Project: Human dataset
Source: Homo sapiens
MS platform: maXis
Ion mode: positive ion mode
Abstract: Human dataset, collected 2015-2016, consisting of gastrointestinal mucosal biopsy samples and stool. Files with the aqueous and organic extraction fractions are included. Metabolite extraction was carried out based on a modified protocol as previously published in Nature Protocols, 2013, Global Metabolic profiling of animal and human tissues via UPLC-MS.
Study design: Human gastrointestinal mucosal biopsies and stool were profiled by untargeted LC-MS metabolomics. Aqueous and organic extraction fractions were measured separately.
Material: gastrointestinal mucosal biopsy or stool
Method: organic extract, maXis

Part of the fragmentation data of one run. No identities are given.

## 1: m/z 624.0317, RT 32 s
393.9689 / 3
455.9856 / 3
475.9920 / 3
477.9880 / 4
540.0040 / 11
558.0142 / 4
622.0283 / 100
624.0317 / 2

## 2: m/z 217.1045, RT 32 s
106.9833 / 11
108.0654 / 13
111.0908 / 12
115.0047 / 11
131.0605 / 15
135.9315 / 10
140.0832 / 10
144.9524 / 11
154.0855 / 11
156.0086 / 11
156.0434 / 11
181.9097 / 11
185.0762 / 18
217.1024 / 100

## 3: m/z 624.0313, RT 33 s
393.9692 / 3
455.9857 / 2
475.9916 / 3
477.9873 / 4
540.0040 / 11
558.0152 / 4
622.0288 / 100
624.0305 / 2

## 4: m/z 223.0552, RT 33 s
97.9691 / 15
103.0516 / 17
107.0616 / 33
108.0677 / 92
115.0559 / 13
118.0408 / 15
120.0794 / 28
130.0643 / 19
158.0587 / 30
169.0619 / 16
185.0811 / 100
186.0900 / 70
187.0896 / 16
221.0577 / 29

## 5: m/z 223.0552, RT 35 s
107.0584 / 34
108.0667 / 45
109.0713 / 16
120.0804 / 22
130.0691 / 13
135.0465 / 17
168.0616 / 16
168.9947 / 19
169.0624 / 18
170.0708 / 14
185.0809 / 67
186.0889 / 100
221.0591 / 22
223.0542 / 31

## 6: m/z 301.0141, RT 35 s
107.0599 / 8
108.0674 / 24
159.0806 / 7
169.0628 / 10
184.0714 / 6
185.0816 / 57
186.0894 / 100
187.0923 / 16
204.0302 / 15
206.0300 / 6
219.0416 / 7
221.0576 / 72
222.0597 / 15
223.0548 / 22

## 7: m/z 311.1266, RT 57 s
96.0812 / 11
114.0906 / 25
139.0486 / 16
152.0382 / 46
170.0483 / 48
186.0193 / 11
188.0576 / 25
198.0437 / 100
199.0444 / 19
206.0723 / 27
216.0531 / 77
234.0644 / 16
281.0964 / 11
299.1072 / 28

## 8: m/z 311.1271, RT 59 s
139.0497 / 36
152.0380 / 34
170.0244 / 15
170.0493 / 65
171.0488 / 17
186.0221 / 15
188.0591 / 36
198.0439 / 100
198.0946 / 41
199.0439 / 16
216.0542 / 79
234.0647 / 23
299.1028 / 19
300.1012 / 16

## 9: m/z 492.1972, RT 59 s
152.0372 / 15
172.0436 / 100
173.0485 / 15
190.0539 / 100
208.0651 / 23
265.1222 / 37
266.0303 / 45
283.1331 / 50
284.0412 / 50
285.1274 / 57
302.0513 / 26
303.1364 / 46
379.1155 / 35
397.1259 / 29

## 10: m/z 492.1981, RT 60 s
172.0444 / 100
190.0543 / 100
191.0591 / 16
208.0667 / 19
265.1219 / 24
266.0310 / 35
283.1328 / 50
284.0403 / 58
285.1274 / 72
301.1432 / 22
302.0507 / 32
303.1375 / 55
379.1142 / 48
397.1225 / 30

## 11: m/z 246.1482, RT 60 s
114.0887 / 23
132.1026 / 9
133.0646 / 49
136.0727 / 99
142.0690 / 59
151.0751 / 100
152.0383 / 42
160.0797 / 32
170.0491 / 46
171.0529 / 18
188.0598 / 40
189.0672 / 10
199.1133 / 9
206.0743 / 11

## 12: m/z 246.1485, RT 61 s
114.0929 / 15
133.0637 / 18
133.0845 / 6
136.0721 / 100
142.0678 / 40
151.0748 / 87
152.0379 / 53
154.0851 / 12
160.0790 / 24
170.0482 / 68
188.0612 / 27
189.0607 / 6
199.1148 / 7
206.0731 / 9

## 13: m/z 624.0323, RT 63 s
331.9527 / 2
393.9702 / 3
413.9748 / 2
415.9702 / 2
455.9850 / 3
475.9913 / 3
477.9882 / 6
540.0040 / 13
558.0129 / 4
622.0283 / 100
624.0302 / 3

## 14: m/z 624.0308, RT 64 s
331.9535 / 2
393.9704 / 4
455.9861 / 3
475.9917 / 3
477.9889 / 5
540.0041 / 12
558.0148 / 4
622.0291 / 100
624.0310 / 2

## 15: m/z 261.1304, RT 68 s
110.0666 / 10
141.0471 / 9
154.9836 / 14
158.0612 / 10
160.9986 / 9
168.0041 / 10
172.9873 / 19
178.0077 / 9
182.9861 / 10
183.0780 / 10
202.9988 / 9
212.0683 / 9
222.0172 / 10
261.1305 / 100

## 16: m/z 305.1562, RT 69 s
96.0797 / 12
114.0909 / 19
133.0629 / 18
142.0689 / 36
151.0747 / 100
152.0389 / 22
160.0801 / 50
170.0485 / 42
171.0516 / 17
188.0574 / 14
190.1088 / 16
199.1141 / 55
265.1290 / 12
305.1561 / 92

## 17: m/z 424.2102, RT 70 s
152.0365 / 8
170.0481 / 7
188.0602 / 4
198.0435 / 100
199.0469 / 12
216.0543 / 78
216.0964 / 2
217.0568 / 4
234.0636 / 21
235.0675 / 2
283.1345 / 3
311.1277 / 20
312.1349 / 2
329.1366 / 4

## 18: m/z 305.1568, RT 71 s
114.0897 / 13
133.0644 / 8
142.0698 / 22
151.0735 / 75
152.0373 / 19
152.0736 / 9
153.0735 / 5
160.0796 / 19
170.0485 / 28
188.0598 / 9
190.1081 / 6
199.1140 / 29
206.0692 / 6
305.1561 / 100

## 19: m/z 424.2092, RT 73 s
152.0390 / 4
170.0479 / 7
188.0591 / 4
198.0431 / 100
199.0471 / 5
216.0540 / 60
217.0553 / 3
234.0662 / 7
311.1271 / 18
312.1298 / 2
329.1352 / 5

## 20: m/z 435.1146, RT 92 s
139.0101 / 13
170.1725 / 13
173.0524 / 13
188.0163 / 16
189.0410 / 17
206.0298 / 19
207.0511 / 19
214.9172 / 13
233.0701 / 32
251.0765 / 15
277.0961 / 42
295.1900 / 15
320.8285 / 13
321.1200 / 100

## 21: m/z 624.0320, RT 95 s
393.9700 / 2
455.9848 / 2
475.9921 / 3
477.9876 / 5
540.0043 / 11
558.0151 / 3
622.0286 / 100

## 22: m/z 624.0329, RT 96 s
331.9534 / 2
393.9702 / 3
413.9752 / 2
455.9867 / 2
475.9922 / 3
477.9879 / 6
540.0049 / 12
558.0146 / 4
622.0287 / 100
624.0319 / 3

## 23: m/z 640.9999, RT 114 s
171.9873 / 15
188.0109 / 16
290.9265 / 17
366.9678 / 16
393.9729 / 17
430.9819 / 16
456.9930 / 16
518.0093 / 17
582.0137 / 40
602.0174 / 100
603.0286 / 22
604.0261 / 18
620.2698 / 18
638.9579 / 20

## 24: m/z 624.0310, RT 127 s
331.9524 / 2
393.9692 / 4
413.9752 / 2
455.9851 / 2
475.9926 / 3
477.9873 / 5
540.0042 / 13
558.0142 / 4
622.0286 / 100
624.0308 / 2

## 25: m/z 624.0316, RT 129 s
331.9530 / 2
393.9695 / 4
413.9754 / 3
415.9717 / 2
455.9861 / 2
475.9929 / 3
477.9877 / 5
540.0040 / 14
558.0145 / 4
622.0282 / 100
624.0291 / 2

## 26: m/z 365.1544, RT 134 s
120.0793 / 8
123.0470 / 10
127.0905 / 9
129.1377 / 8
158.9094 / 9
178.1572 / 9
188.0124 / 17
199.1216 / 10
207.0519 / 18
253.1354 / 9
272.1320 / 10
277.0894 / 19
337.2151 / 9
365.1582 / 100

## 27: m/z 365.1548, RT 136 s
129.1006 / 17
156.0870 / 11
163.0378 / 11
182.1243 / 12
188.0136 / 19
210.8945 / 11
226.1123 / 11
233.0681 / 13
277.1482 / 11
305.1250 / 12
342.2411 / 13
360.2326 / 11
363.1610 / 22
365.1554 / 100

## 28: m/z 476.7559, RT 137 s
102.0549 / 16
145.0164 / 22
189.0419 / 19
233.0709 / 31
237.1331 / 16
251.0802 / 16
259.0844 / 18
276.1496 / 13
277.0952 / 50
279.1446 / 15
321.1223 / 50
365.1453 / 100
366.1499 / 19
381.1274 / 21

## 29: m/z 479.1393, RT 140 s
145.0169 / 5
189.0425 / 14
207.0530 / 9
233.0692 / 32
234.0741 / 3
251.0790 / 10
259.0855 / 6
277.0948 / 26
278.0985 / 3
303.1103 / 3
321.1214 / 29
322.1244 / 4
365.1469 / 100
366.1502 / 14

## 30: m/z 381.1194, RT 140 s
160.9895 / 20
178.9994 / 20
204.0074 / 23
205.0151 / 82
219.0304 / 31
222.0177 / 18
248.0340 / 18
249.0409 / 100
250.0431 / 19
292.0568 / 22
293.0670 / 79
307.0848 / 27
337.0928 / 76
381.1183 / 88

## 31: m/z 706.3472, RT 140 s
101.0714 / 21
105.0651 / 24
188.1010 / 19
199.0720 / 17
213.0864 / 17
216.0970 / 100
284.1176 / 18
326.1447 / 25
327.1272 / 33
344.1562 / 31
345.1648 / 18
381.1173 / 20
576.2905 / 16
589.7922 / 17

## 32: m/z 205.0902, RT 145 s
100.9897 / 39
117.0370 / 9
119.0007 / 8
124.9884 / 12
126.0430 / 12
139.0503 / 25
140.0571 / 6
143.0000 / 8
145.0163 / 100
152.0578 / 7
161.0644 / 46
163.0256 / 34
183.0767 / 22
189.0428 / 50

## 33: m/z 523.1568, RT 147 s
189.0399 / 15
233.0657 / 48
277.0901 / 22
303.1011 / 15
321.1151 / 14
349.1789 / 50
350.1794 / 14
365.1385 / 30
409.1658 / 100
410.1704 / 13
419.1771 / 35
425.1377 / 18
433.1981 / 28
461.1891 / 20

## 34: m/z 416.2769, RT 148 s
129.1015 / 12
133.0825 / 100
134.0847 / 17
157.0968 / 19
175.0925 / 11
177.1083 / 46
178.1103 / 9
183.0639 / 12
183.1461 / 10
217.0373 / 9
221.1294 / 11
229.1133 / 10
285.0959 / 11
389.2414 / 9

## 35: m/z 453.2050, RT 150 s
110.0688 / 3
120.0771 / 1
129.1020 / 2
136.0738 / 2
162.1042 / 1
186.9838 / 1
187.1088 / 1
277.0382 / 1
279.0901 / 1
303.1090 / 2
392.1965 / 1
393.2058 / 1
451.2055 / 2
453.2053 / 100

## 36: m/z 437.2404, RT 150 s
227.1050 / 2
437.2408 / 100

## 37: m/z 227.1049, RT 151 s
100.9914 / 37
124.9899 / 14
139.0516 / 44
143.0017 / 15
145.0168 / 100
161.0654 / 56
163.0279 / 63
181.0405 / 12
183.0770 / 20
189.0447 / 91
190.0468 / 10
205.0907 / 35
207.0539 / 45
227.1066 / 14

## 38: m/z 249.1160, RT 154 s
100.9906 / 31
139.0506 / 32
145.0158 / 94
161.0641 / 31
163.0267 / 43
181.0356 / 10
183.0761 / 36
189.0424 / 100
205.0364 / 9
205.0901 / 21
207.0517 / 51
227.1013 / 31
233.0676 / 71
249.1145 / 36

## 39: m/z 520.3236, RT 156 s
131.0672 / 7
133.0829 / 100
134.0862 / 6
175.0926 / 5
177.1079 / 61
178.1126 / 4
221.1329 / 11
265.1591 / 4
271.1246 / 11
283.1683 / 3
309.1831 / 3
459.2699 / 3
503.2951 / 19
504.2955 / 5

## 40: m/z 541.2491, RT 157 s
120.0740 / 3
130.0721 / 4
136.0740 / 4
209.0226 / 3
212.1009 / 3
217.1283 / 5
249.1132 / 4
271.1224 / 6
293.1374 / 18
321.1123 / 4
330.1602 / 3
521.2725 / 4
539.2518 / 10
541.2493 / 100

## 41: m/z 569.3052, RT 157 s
293.1367 / 1
569.3058 / 100

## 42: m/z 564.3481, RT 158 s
131.0671 / 4
133.0827 / 100
134.0855 / 7
175.0921 / 5
177.1081 / 60
178.1110 / 7
221.1327 / 11
265.1590 / 4
293.1361 / 15
309.1837 / 2
353.2082 / 2
547.3185 / 23
548.3196 / 6
564.3455 / 2

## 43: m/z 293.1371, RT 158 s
145.0134 / 69
161.0602 / 37
163.0237 / 36
174.0686 / 26
183.0747 / 32
189.0387 / 100
205.0860 / 23
207.0488 / 71
233.0645 / 98
249.1110 / 32
251.0738 / 44
271.1238 / 49
277.0887 / 51
293.1360 / 77

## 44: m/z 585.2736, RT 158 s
129.0987 / 1
136.0718 / 1
169.1300 / 1
183.0551 / 2
187.1024 / 1
229.1094 / 1
265.1126 / 1
293.1361 / 1
298.1719 / 1
315.1519 / 3
357.1682 / 1
582.8012 / 1
583.2786 / 5
585.2738 / 100

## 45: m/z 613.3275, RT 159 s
613.3294 / 100

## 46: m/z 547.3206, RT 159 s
89.0569 / 5
127.0850 / 6
129.0975 / 8
131.0679 / 8
133.0827 / 100
134.0833 / 11
145.0913 / 7
174.0884 / 5
177.1067 / 47
187.1022 / 6
201.0903 / 5
283.1686 / 10
304.1298 / 5
383.1542 / 8

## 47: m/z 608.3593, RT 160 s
129.0963 / 3
131.0643 / 5
133.0800 / 100
134.0834 / 9
136.0686 / 4
175.0872 / 6
177.1037 / 79
178.1072 / 6
221.1279 / 17
265.1531 / 7
309.1764 / 5
591.3324 / 19
592.3364 / 6
608.3544 / 11

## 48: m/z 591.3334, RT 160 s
120.0745 / 6
129.0974 / 5
131.0647 / 7
133.0794 / 100
134.0846 / 8
136.0688 / 10
159.1034 / 4
175.0871 / 8
177.1045 / 52
178.1068 / 7
183.1419 / 5
221.1263 / 9
337.1562 / 5
516.2717 / 8

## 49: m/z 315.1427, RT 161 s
133.0595 / 51
133.0786 / 34
145.0101 / 59
161.0581 / 70
163.0222 / 32
181.0754 / 29
189.0334 / 77
207.0431 / 40
227.0964 / 31
233.0594 / 100
251.0681 / 54
277.0829 / 75
293.1299 / 52
315.1395 / 79

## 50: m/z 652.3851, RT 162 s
131.0647 / 9
133.0804 / 100
134.0842 / 5
175.0895 / 7
177.1046 / 77
178.1078 / 11
219.1145 / 5
221.1283 / 17
265.1534 / 8
309.1776 / 5
547.3115 / 5
635.3545 / 27
636.3580 / 11
652.3801 / 15

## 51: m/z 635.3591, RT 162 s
129.0959 / 7
132.0997 / 5
133.0796 / 100
134.0834 / 10
135.0955 / 6
159.0844 / 6
175.0892 / 7
177.1055 / 38
178.1059 / 6
219.1132 / 6
221.1277 / 13
243.1255 / 6
299.1019 / 6
635.3651 / 5

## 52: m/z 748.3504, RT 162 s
155.0749 / 8
172.1007 / 14
185.0841 / 8
203.0945 / 100
204.0970 / 11
213.0787 / 6
226.1085 / 14
283.1275 / 14
318.1154 / 13
396.2060 / 14
502.2560 / 5
507.2357 / 7
564.2527 / 13
730.3533 / 7

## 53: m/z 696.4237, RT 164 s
133.0829 / 100
143.1155 / 26
156.0091 / 33
171.1096 / 26
177.1106 / 40
199.1012 / 37
201.1146 / 26
237.1223 / 31
267.1079 / 22
340.9642 / 25
353.2126 / 26
397.2372 / 25
409.1789 / 22
413.1721 / 32

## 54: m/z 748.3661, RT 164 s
156.0078 / 6
203.0976 / 9
214.0811 / 2
285.0159 / 9
286.0132 / 2
287.0128 / 2
396.2118 / 2
637.0892 / 3
640.0815 / 2
745.4035 / 100
745.5360 / 4
746.4087 / 48

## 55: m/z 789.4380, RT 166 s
201.1209 / 8
231.0408 / 7
236.0351 / 7
254.1454 / 8
272.1561 / 10
285.0163 / 11
339.0446 / 6
410.1335 / 6
437.1158 / 9
512.1456 / 8
523.2762 / 6
658.2138 / 7
787.2596 / 5
789.4359 / 100

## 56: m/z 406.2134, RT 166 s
102.0652 / 32
119.0497 / 31
120.0796 / 48
132.0988 / 35
133.0828 / 53
136.0741 / 100
162.0527 / 30
197.1276 / 30
210.0871 / 56
239.1509 / 67
284.1231 / 43
303.1381 / 32
369.2575 / 31
406.2155 / 64

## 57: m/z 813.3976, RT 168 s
101.0704 / 17
105.0648 / 25
110.0708 / 19
156.0756 / 30
181.0595 / 19
199.0713 / 18
213.0860 / 37
216.0974 / 100
233.1231 / 17
256.1423 / 22
284.1305 / 28
327.1287 / 16
344.1557 / 40
605.2753 / 29

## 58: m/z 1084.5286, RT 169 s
101.0704 / 25
110.0741 / 25
156.0758 / 20
216.0966 / 100
233.1226 / 15
284.1287 / 18
324.1146 / 14
328.1376 / 15
344.1559 / 53
605.2748 / 20
627.2648 / 27
693.8149 / 16
694.3339 / 20
1084.5303 / 14

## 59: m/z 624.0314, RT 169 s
393.9688 / 3
415.9713 / 2
455.9859 / 2
475.9916 / 3
477.9882 / 5
540.0038 / 12
541.0070 / 2
558.0155 / 4
622.0281 / 100
624.0303 / 2

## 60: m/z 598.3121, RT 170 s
104.0530 / 18
129.1002 / 33
136.0756 / 17
157.0957 / 32
167.0806 / 18
173.1283 / 30
183.1104 / 23
185.0902 / 23
201.1212 / 100
228.1702 / 15
229.1175 / 30
258.1420 / 18
276.1538 / 26
404.2487 / 23

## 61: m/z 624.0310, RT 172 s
393.9682 / 2
455.9853 / 2
475.9908 / 3
477.9872 / 5
540.0032 / 11
558.0131 / 4
622.0274 / 100
624.0322 / 3

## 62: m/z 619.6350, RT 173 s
110.0704 / 13
156.0757 / 20
159.0909 / 11
201.1232 / 100
229.1180 / 33
256.1439 / 23
284.1384 / 25
358.1606 / 22
393.9698 / 17
455.9865 / 13
475.9917 / 18
477.9880 / 28
540.0046 / 59
558.0144 / 19

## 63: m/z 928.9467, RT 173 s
156.0768 / 13
201.1229 / 57
229.1176 / 71
230.1224 / 10
284.1380 / 27
358.1592 / 100
359.1616 / 21
380.1701 / 12
471.2459 / 19
605.2784 / 14
693.8268 / 29
694.3320 / 24
694.8267 / 14
928.9532 / 20

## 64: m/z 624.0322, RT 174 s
393.9691 / 3
413.9761 / 2
415.9712 / 2
455.9860 / 2
475.9928 / 3
477.9879 / 5
540.0043 / 13
558.0142 / 4
622.0287 / 100
624.0309 / 3

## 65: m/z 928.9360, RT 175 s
201.1205 / 75
229.1149 / 100
230.1170 / 24
275.1200 / 21
284.1379 / 31
358.1552 / 96
359.1595 / 27
471.2354 / 25
526.2562 / 30
605.2677 / 20
693.8186 / 40
694.3151 / 24
694.8168 / 24
928.9255 / 20

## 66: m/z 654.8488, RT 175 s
110.0694 / 16
130.0629 / 15
136.0739 / 19
159.0912 / 16
185.1626 / 54
187.0871 / 24
213.1557 / 100
226.1126 / 26
230.1079 / 17
235.1386 / 23
244.1027 / 39
313.2242 / 20
418.2234 / 23
551.2828 / 17

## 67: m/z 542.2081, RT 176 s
129.0618 / 16
130.0486 / 16
145.0583 / 100
175.0710 / 14
177.0307 / 22
217.1187 / 19
218.1196 / 18
220.1400 / 15
231.0443 / 15
236.0705 / 19
249.0904 / 86
250.0939 / 14
292.1272 / 16
395.1634 / 15

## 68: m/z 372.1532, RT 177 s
133.0742 / 5
135.0411 / 2
148.0483 / 58
148.0845 / 20
149.0527 / 3
176.0796 / 100
177.0825 / 6
209.0807 / 2
237.1088 / 2
297.9809 / 2
372.1525 / 21

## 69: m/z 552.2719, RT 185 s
107.0477 / 24
117.0697 / 26
131.0809 / 26
145.0950 / 20
163.1083 / 24
184.0665 / 91
249.1024 / 20
253.1355 / 100
293.1625 / 38
374.9152 / 20
375.2440 / 24
388.1056 / 21
393.2502 / 21
394.2502 / 32

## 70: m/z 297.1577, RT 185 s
109.0403 / 57
133.0596 / 19
179.9898 / 48
183.1284 / 16
203.0651 / 19
207.9838 / 81
209.9798 / 28
234.0644 / 35
237.9943 / 100
238.0364 / 18
238.9939 / 19
239.9901 / 19
241.0792 / 19
295.1833 / 16

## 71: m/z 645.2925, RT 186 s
120.0758 / 18
166.0786 / 19
173.1220 / 9
201.1158 / 22
206.0926 / 16
235.0992 / 11
251.1129 / 100
252.1138 / 22
253.1105 / 21
279.1066 / 43
281.0920 / 9
366.1877 / 11
392.1838 / 15
479.2216 / 11

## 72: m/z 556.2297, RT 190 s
145.0600 / 100
173.0922 / 14
177.0348 / 23
215.1055 / 13
217.1222 / 12
231.0418 / 17
249.0937 / 91
250.0948 / 23
251.1096 / 12
292.1358 / 14
377.1508 / 12
395.1605 / 12
449.1652 / 15
524.2010 / 12

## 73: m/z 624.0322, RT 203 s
393.9694 / 4
415.9712 / 2
455.9863 / 3
475.9921 / 3
477.9882 / 5
540.0037 / 12
558.0143 / 5
622.0283 / 100
624.0320 / 3

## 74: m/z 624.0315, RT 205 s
393.9696 / 3
413.9745 / 2
415.9714 / 2
455.9857 / 3
475.9917 / 4
477.9881 / 5
540.0045 / 14
558.0142 / 5
622.0280 / 100
624.0292 / 2

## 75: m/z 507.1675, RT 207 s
105.0694 / 11
133.0636 / 100
134.0678 / 17
189.0214 / 81
207.0324 / 83
225.0417 / 67
229.1399 / 11
243.0522 / 50
282.0677 / 26
283.0750 / 11
339.0902 / 31
357.0986 / 36
358.1054 / 17
375.1090 / 27

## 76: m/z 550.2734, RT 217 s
105.0723 / 16
129.1026 / 20
133.0890 / 13
137.0613 / 29
184.0722 / 100
211.0995 / 15
213.1082 / 13
229.1096 / 27
307.1470 / 15
319.0900 / 15
373.2392 / 15
407.2424 / 13
409.2592 / 15
548.0572 / 15

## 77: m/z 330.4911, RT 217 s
106.0706 / 11
110.1041 / 12
132.0819 / 12
133.0821 / 12
137.0997 / 11
148.1093 / 11
161.0490 / 11
175.0152 / 100
176.0014 / 12
176.9098 / 11
200.0117 / 11
215.1155 / 10
230.9773 / 11
231.0745 / 11

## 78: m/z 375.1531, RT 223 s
175.1086 / 21
200.0942 / 25
213.1010 / 45
271.1033 / 45
272.1164 / 45
273.1211 / 100
274.1258 / 32
287.1373 / 70
288.1474 / 22
299.1046 / 22
300.1049 / 24
329.1427 / 18
332.1368 / 55
347.1617 / 48

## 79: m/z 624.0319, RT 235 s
393.9692 / 3
413.9771 / 2
455.9847 / 3
475.9912 / 3
477.9874 / 5
540.0045 / 13
558.0142 / 4
622.0284 / 100
624.0308 / 3

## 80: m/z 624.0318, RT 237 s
393.9693 / 3
413.9750 / 2
455.9861 / 3
475.9923 / 3
477.9881 / 5
540.0048 / 12
558.0154 / 4
622.0284 / 100
624.0308 / 2

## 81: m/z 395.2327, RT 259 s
162.0495 / 9
162.9490 / 7
190.1402 / 8
198.0852 / 7
283.1040 / 9
295.1961 / 9
299.9839 / 7
321.1591 / 9
322.1663 / 7
361.1945 / 12
377.2214 / 100
378.2227 / 26
379.2286 / 8
395.2330 / 97

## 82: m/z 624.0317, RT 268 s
331.9531 / 2
393.9696 / 3
413.9741 / 2
455.9861 / 3
475.9924 / 3
477.9876 / 5
540.0043 / 13
558.0158 / 4
622.0283 / 100
624.0322 / 2

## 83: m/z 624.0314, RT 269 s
331.9532 / 3
393.9695 / 3
413.9766 / 3
415.9723 / 2
455.9870 / 3
475.9908 / 3
477.9880 / 5
540.0038 / 13
558.0151 / 4
622.0287 / 100
624.0304 / 3

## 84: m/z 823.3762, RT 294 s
184.0743 / 12
265.2767 / 11
293.0699 / 11
403.1667 / 12
407.2388 / 11
416.9645 / 11
427.7160 / 11
437.1891 / 100
438.1969 / 25
439.2029 / 18
515.7067 / 12
567.1462 / 14
622.0275 / 11
675.6829 / 14

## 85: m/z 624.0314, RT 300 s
393.9693 / 3
413.9760 / 2
455.9858 / 3
475.9912 / 4
477.9880 / 6
540.0045 / 13
558.0148 / 4
622.0286 / 100
624.0312 / 3

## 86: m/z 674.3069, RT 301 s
142.0262 / 12
184.0723 / 17
367.2241 / 11
424.2323 / 13
437.1897 / 19
442.2370 / 68
443.2464 / 29
444.2338 / 17
527.2556 / 100
528.2538 / 29
529.2527 / 26
545.2708 / 18
599.2834 / 17
674.3087 / 19

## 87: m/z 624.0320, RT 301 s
331.9531 / 3
393.9696 / 3
413.9757 / 2
415.9725 / 3
455.9854 / 3
475.9925 / 3
477.9877 / 5
540.0053 / 12
541.0064 / 2
558.0151 / 4
622.0282 / 100
624.0301 / 3

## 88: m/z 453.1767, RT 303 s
139.0149 / 8
140.9849 / 7
161.9913 / 7
182.0090 / 8
191.0808 / 7
222.1339 / 8
228.0865 / 7
263.3153 / 8
281.1476 / 8
282.2792 / 100
283.2835 / 35
289.1630 / 7
311.2552 / 10
329.1014 / 8

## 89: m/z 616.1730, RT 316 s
184.0716 / 11
244.9117 / 9
270.0050 / 10
272.9362 / 9
319.2180 / 10
329.0555 / 9
499.1547 / 11
540.0071 / 9
555.1358 / 9
557.1596 / 43
557.2148 / 11
558.1614 / 19
614.1802 / 13
616.1741 / 100

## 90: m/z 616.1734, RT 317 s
184.0740 / 16
220.0442 / 8
221.0863 / 8
243.0922 / 8
280.2783 / 9
352.6635 / 11
403.1668 / 8
437.8802 / 10
453.1502 / 11
557.1614 / 73
558.1665 / 23
559.1609 / 19
614.1781 / 16
616.1742 / 100

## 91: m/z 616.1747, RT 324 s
184.0958 / 3
230.0779 / 2
345.2516 / 2
400.2821 / 3
498.1424 / 9
543.1432 / 4
555.1689 / 3
556.1696 / 2
557.1594 / 50
558.1603 / 12
559.1750 / 3
614.1820 / 12
614.3592 / 4
616.1735 / 100
